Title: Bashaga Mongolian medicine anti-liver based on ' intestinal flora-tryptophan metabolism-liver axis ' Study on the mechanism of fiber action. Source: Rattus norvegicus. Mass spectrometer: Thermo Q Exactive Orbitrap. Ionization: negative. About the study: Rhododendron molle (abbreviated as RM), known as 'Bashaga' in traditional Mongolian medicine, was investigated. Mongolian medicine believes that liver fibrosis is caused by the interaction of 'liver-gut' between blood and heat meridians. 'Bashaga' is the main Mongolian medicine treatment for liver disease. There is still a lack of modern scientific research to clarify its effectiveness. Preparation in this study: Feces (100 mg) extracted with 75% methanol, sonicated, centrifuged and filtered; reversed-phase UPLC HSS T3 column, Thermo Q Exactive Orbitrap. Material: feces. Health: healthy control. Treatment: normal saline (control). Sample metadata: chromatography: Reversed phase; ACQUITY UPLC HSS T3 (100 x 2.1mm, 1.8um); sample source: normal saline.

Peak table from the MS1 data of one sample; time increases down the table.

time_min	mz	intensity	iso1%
9.74	457.333	5.0e4	-
9.74	703.514	4.5e4	-
9.74	345.894	3.8e4	-
9.74	117.018	2.5e4	-
9.74	254.852	1.3e4	-
9.78	396.116	3.7e5	-
9.78	462.120	3.1e5	-
9.78	438.059	1.2e5	-
9.78	106.040	1.1e5	-
9.78	461.328	1.0e5	-
9.78	447.348	6.3e4	-
9.78	512.305	5.4e4	-
9.78	260.916	5.0e4	-
9.78	356.047	4.8e4	-
9.78	714.471	4.5e4	-
9.78	629.439	3.7e4	-
9.78	382.296	2.9e4	-
9.78	136.025	2.7e4	-
9.78	181.000	2.3e4	-
9.81	339.215	3.0e5	-
9.81	607.458	3.0e5	47
9.81	639.484	1.2e5	-
9.81	356.205	1.2e5	-
9.81	371.153	1.0e5	-
9.81	535.349	6.6e4	-
9.81	393.138	4.6e4	-
9.81	527.340	3.0e4	-
9.85	514.111	2.2e5	-
9.85	609.474	1.1e5	38
9.85	480.131	1.0e5	-
9.85	353.231	8.2e4	-
9.85	293.212	7.4e4	-
9.85	115.915	6.6e4	-
9.85	517.112	4.6e4	-
9.85	102.955	3.3e4	-
9.85	237.839	1.2e4	-
9.89	209.918	1.1e5	-
9.89	163.913	5.4e4	-
9.89	338.270	5.0e4	-
9.89	461.364	4.8e4	-
9.89	563.296	4.8e4	-
9.89	146.927	3.5e4	-
9.89	407.257	2.9e4	-
9.89	494.789	2.6e4	-
9.89	482.789	2.4e4	-
9.89	142.040	2.3e4	-
9.92	473.291	8.9e4	-
9.92	228.904	4.2e4	-
9.92	353.849	3.3e4	-
9.92	615.315	2.5e4	-
9.96	356.130	3.1e5	28
9.96	129.975	2.9e5	-
9.96	346.101	2.3e5	-
9.96	412.105	1.5e5	-
9.96	339.127	8.5e4	-
9.96	348.098	6.8e4	-
9.96	211.914	5.7e4	-
9.96	323.259	4.3e4	-
9.96	415.322	3.1e4	-
9.96	215.993	2.7e4	-
9.96	134.921	2.6e4	-
9.96	540.821	1.2e4	-
9.99	509.289	1.8e5	-
9.99	473.364	1.2e5	-
9.99	365.237	1.1e5	-
9.99	565.359	1.1e5	44
9.99	541.227	9.7e4	-
9.99	519.279	5.7e4	-
9.99	327.291	5.4e4	-
9.99	471.348	5.1e4	-
9.99	257.819	5.0e4	-
10.03	499.310	1.1e5	30
10.03	480.287	4.4e4	-
10.03	367.906	4.2e4	-
10.03	299.919	3.4e4	-
10.03	121.903	2.8e4	-
10.03	156.865	2.8e4	-
10.03	165.908	2.6e4	-
10.03	464.879	1.6e4	-
10.03	177.091	1.3e4	-
10.03	170.870	1.3e4	-
10.03	199.886	1.3e4	-
10.07	431.317	1.1e5	30
10.07	475.343	6.4e4	-
10.07	174.863	4.7e4	-
10.07	465.304	4.4e4	-
10.07	358.842	4.1e4	-
10.07	294.831	3.2e4	-
10.07	403.852	3.0e4	-
10.07	662.476	1.6e4	-
10.07	174.926	1.6e4	-
10.07	154.868	1.5e4	-
10.07	364.981	1.5e4	-
10.07	531.273	1.4e4	-
10.10	481.299	3.4e5	28
10.10	571.289	2.3e5	28
10.10	150.888	1.9e5	-
10.10	507.273	1.4e5	-
10.10	120.895	6.2e4	-
10.10	277.906	3.5e4	-
